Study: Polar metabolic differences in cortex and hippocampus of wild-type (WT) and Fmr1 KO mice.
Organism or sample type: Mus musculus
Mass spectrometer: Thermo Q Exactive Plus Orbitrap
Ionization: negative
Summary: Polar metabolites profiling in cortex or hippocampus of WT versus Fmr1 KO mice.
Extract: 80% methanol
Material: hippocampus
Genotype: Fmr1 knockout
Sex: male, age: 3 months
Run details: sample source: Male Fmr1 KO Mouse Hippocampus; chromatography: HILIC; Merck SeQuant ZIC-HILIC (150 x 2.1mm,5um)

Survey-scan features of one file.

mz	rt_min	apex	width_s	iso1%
805.382	3.81	5.7e4	13	-
102.000	3.81	3.9e4	12	-
91.039	3.81	3.0e4	12	-
85.028	3.83	8.1e4	61	-
150.066	3.85	1.9e5	20	-
134.050	3.85	1.0e5	10	-
210.078	3.85	9.1e4	19	-
158.071	3.85	5.9e4	7	-
191.093	3.85	5.0e4	10	-
134.994	3.85	4.7e4	17	-
166.061	3.85	4.2e4	20	-
191.057	3.85	4.0e4	9	-
133.995	3.85	3.7e4	7	-
94.028	3.85	3.1e4	17	-
82.028	3.88	3.2e5	13	-
92.024	3.88	2.9e5	17	-
123.055	3.88	2.4e5	9	-
136.050	3.88	2.2e5	9	-
124.050	3.88	2.1e5	7	-
82.040	3.88	2.0e5	7	-
107.024	3.88	1.8e5	6	-
81.044	3.88	1.6e5	20	-
110.035	3.88	1.2e5	9	-
114.018	3.88	1.1e5	7	-
138.066	3.88	1.1e5	7	-
95.024	3.88	9.7e4	7	-
134.071	3.88	8.7e4	9	-
146.035	3.88	8.4e4	14	-
161.082	3.88	7.1e4	9	-
152.045	3.88	6.9e4	7	-
96.008	3.88	6.7e4	19	-
165.077	3.88	6.5e4	7	-
212.094	3.88	6.3e4	10	-
214.073	3.88	6.3e4	7	-
164.082	3.88	5.8e4	19	-
150.030	3.88	5.6e4	9	-
97.039	3.88	5.6e4	19	-
135.066	3.88	5.5e4	6	-
120.019	3.88	5.4e4	6	-
162.076	3.88	5.0e4	23	-
138.030	3.88	4.9e4	6	-
160.062	3.88	4.7e4	6	-
203.093	3.88	4.6e4	6	-
139.050	3.88	4.5e4	9	-
211.073	3.88	4.2e4	6	-
134.030	3.88	3.6e4	10	-
200.057	3.88	3.6e4	7	-
116.034	3.88	3.0e4	7	-
232.084	3.88	3.0e4	10	-
191.082	3.90	2.6e5	32	-
134.041	3.90	1.4e5	12	-
116.024	3.90	7.4e4	9	-
188.092	3.90	5.8e4	52	-
123.011	3.90	4.5e4	22	-
134.096	3.90	4.2e4	13	-
152.001	3.93	1.0e5	19	-
133.059	3.93	6.5e4	22	-
89.013	3.93	5.9e4	7	-
158.046	3.93	5.7e4	40	-
223.073	3.93	4.1e4	4	-
203.056	3.93	3.6e4	17	-
121.028	3.95	2.9e5	42	9
91.039	3.95	3.3e4	6	-
304.097	3.95	3.0e4	32	-
194.049	3.97	9.2e4	24	-
220.146	3.97	5.2e4	31	-
220.064	3.97	4.2e4	28	-
101.944	3.97	3.9e4	9	-
806.051	3.97	3.8e4	16	-
124.039	3.97	3.6e4	48	-
103.998	3.97	3.5e4	33	-
134.035	4.00	2.2e5	10	-
134.062	4.00	5.4e4	10	-
183.067	4.00	5.3e4	6	-
165.077	4.00	4.9e4	7	-
204.088	4.00	3.6e4	6	-
134.040	4.02	2.5e5	13	-
134.030	4.02	7.3e4	13	-
201.022	4.02	5.8e4	22	-
166.017	4.02	3.5e4	16	-
919.989	4.02	3.2e4	12	-
174.066	4.02	3.2e4	9	-
114.055	4.05	1.5e5	52	-
204.066	4.05	1.2e5	20	-
87.007	4.05	1.1e5	9	-
328.064	4.05	7.8e4	46	-
212.002	4.07	1.1e5	14	-
115.039	4.07	8.9e4	62	-
447.044	4.07	6.4e4	37	-
808.271	4.07	6.3e4	19	-
108.038	4.07	6.1e4	26	-
155.070	4.07	6.1e4	23	-
366.015	4.07	4.8e4	26	-
436.195	4.07	3.7e4	32	19
84.008	4.07	3.4e4	81	-
266.151	4.07	3.2e4	39	-
252.088	4.07	7.2e4	27	-
404.034	4.07	3.2e4	36	-
302.066	4.09	2.4e5	33	9
555.169	4.09	2.1e5	27	-
